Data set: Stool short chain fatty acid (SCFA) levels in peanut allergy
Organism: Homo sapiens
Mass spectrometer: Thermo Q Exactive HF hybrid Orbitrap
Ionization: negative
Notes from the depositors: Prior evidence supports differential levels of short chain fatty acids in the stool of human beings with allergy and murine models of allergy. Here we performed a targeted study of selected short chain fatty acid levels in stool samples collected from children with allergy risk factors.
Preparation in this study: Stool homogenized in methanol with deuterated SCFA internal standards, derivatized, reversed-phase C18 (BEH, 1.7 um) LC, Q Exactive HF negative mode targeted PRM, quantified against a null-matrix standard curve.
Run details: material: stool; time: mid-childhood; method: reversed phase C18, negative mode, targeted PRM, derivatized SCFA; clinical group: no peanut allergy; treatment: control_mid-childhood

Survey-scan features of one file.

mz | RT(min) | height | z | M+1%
265.0858 | 5.19 | 2.3e4 | - | -
180.9291 | 5.19 | 1.3e4 | - | -
457.0129 | 5.19 | 1.1e4 | - | -
383.0083 | 5.19 | 9.0e3 | - | -
395.9619 | 5.19 | 7.5e3 | - | -
344.9796 | 5.19 | 5.8e3 | - | -
155.0706 | 5.19 | 5.6e3 | - | -
240.9030 | 5.19 | 5.0e3 | - | -
264.9095 | 5.19 | 5.0e3 | - | -
196.8846 | 5.19 | 8.6e3 | - | -
322.1525 | 5.19 | 8.3e3 | - | -
462.0283 | 5.19 | 8.2e3 | - | -
363.9652 | 5.19 | 8.0e3 | - | -
193.9263 | 5.19 | 7.3e3 | - | -
176.8167 | 5.20 | 2.5e4 | - | -
166.9261 | 5.20 | 1.6e4 | - | -
456.8622 | 5.20 | 1.1e4 | - | -
161.8933 | 5.20 | 8.7e3 | - | -
162.8384 | 5.20 | 8.5e3 | - | -
323.9096 | 5.20 | 6.9e3 | - | -
174.9334 | 5.20 | 5.6e3 | - | -
227.9668 | 5.20 | 7.0e3 | - | -
421.8429 | 5.20 | 6.8e3 | - | -
189.8885 | 5.20 | 5.6e3 | - | -
303.9502 | 5.20 | 5.1e3 | - | -
261.8927 | 5.21 | 7.7e3 | - | -
345.8647 | 5.21 | 7.0e3 | - | -
235.9625 | 5.21 | 6.1e3 | - | -
359.8531 | 5.21 | 6.0e3 | - | -
295.9057 | 5.21 | 5.6e3 | - | -
178.8149 | 5.21 | 3.0e4 | - | -
416.8475 | 5.21 | 6.2e3 | - | -
199.9209 | 5.21 | 5.9e3 | - | -
308.9074 | 5.21 | 5.7e3 | - | -
155.8734 | 5.21 | 5.1e3 | - | -
164.8948 | 5.22 | 7.2e3 | - | -
173.1178 | 5.22 | 7.2e3 | - | -
192.9323 | 5.22 | 6.8e3 | - | -
290.8738 | 5.22 | 6.7e3 | - | -
231.9555 | 5.22 | 6.4e3 | - | -
263.8895 | 5.22 | 6.2e3 | - | -
163.0393 | 5.22 | 5.4e3 | - | -
199.8992 | 5.22 | 1.3e4 | - | -
251.0787 | 5.22 | 1.0e4 | - | -
174.8866 | 5.22 | 8.2e3 | - | -
230.8999 | 5.22 | 7.3e3 | - | -
303.9323 | 5.22 | 6.4e3 | - | -
418.8465 | 5.22 | 5.5e3 | - | -
255.9221 | 5.23 | 9.3e3 | - | -
192.9706 | 5.23 | 7.9e3 | - | -
244.8882 | 5.23 | 6.8e3 | - | -
199.0972 | 5.23 | 5.1e3 | - | -
174.9965 | 5.23 | 2.5e4 | - | -
400.9099 | 5.23 | 6.9e3 | - | -
332.9326 | 5.23 | 6.6e3 | - | -
174.9159 | 5.23 | 6.5e3 | - | -
276.9800 | 5.23 | 6.0e3 | - | -
390.8925 | 5.23 | 6.0e3 | - | -
198.9223 | 5.23 | 5.5e3 | - | -
182.9212 | 5.23 | 1.7e4 | - | -
276.9222 | 5.24 | 5.6e3 | - | -
259.9196 | 5.24 | 6.0e3 | - | -
237.9076 | 5.24 | 5.6e3 | - | -
360.1055 | 5.25 | 1.2e4 | - | -
166.0137 | 5.25 | 7.2e3 | - | -
267.9090 | 5.25 | 6.4e3 | - | -
182.9210 | 5.25 | 1.6e4 | - | -
356.9245 | 5.27 | 6.0e3 | - | -
199.8992 | 5.27 | 1.0e4 | - | -
350.0611 | 5.27 | 8.1e3 | - | -
307.1053 | 5.27 | 7.2e3 | - | -
363.8891 | 5.27 | 5.7e3 | - | -
270.9489 | 5.27 | 5.2e3 | - | -
231.9555 | 5.28 | 5.8e3 | - | -
172.8674 | 5.28 | 5.7e3 | - | -
408.1032 | 5.28 | 8.2e3 | - | -
244.9604 | 5.28 | 6.7e3 | - | -
414.8906 | 5.28 | 6.0e3 | - | -
272.9446 | 5.28 | 5.4e3 | - | -
207.9758 | 5.28 | 5.4e3 | - | -
226.9004 | 5.28 | 5.1e3 | - | -
340.1154 | 5.29 | 1.9e4 | - | -
199.8991 | 5.29 | 1.3e4 | - | -
235.9924 | 5.29 | 9.4e3 | - | -
216.9665 | 5.29 | 8.3e3 | - | -
181.0171 | 5.29 | 7.9e3 | - | -
183.9126 | 5.29 | 6.8e3 | - | -
189.0528 | 5.29 | 6.1e3 | - | -
185.9156 | 5.29 | 6.0e3 | - | -
163.8967 | 5.29 | 5.7e3 | - | -
357.1058 | 5.29 | 2.5e4 | - | -
362.0977 | 5.29 | 1.2e4 | - | -
228.9028 | 5.29 | 1.1e4 | - | -
264.9288 | 5.29 | 5.3e3 | - | -
237.9561 | 5.29 | 5.2e3 | - | -
330.0867 | 5.29 | 1.2e4 | - | -
292.8707 | 5.29 | 6.3e3 | - | -
214.9485 | 5.29 | 5.8e3 | - | -
261.9200 | 5.29 | 5.6e3 | - | -
303.9503 | 5.30 | 5.3e3 | - | -
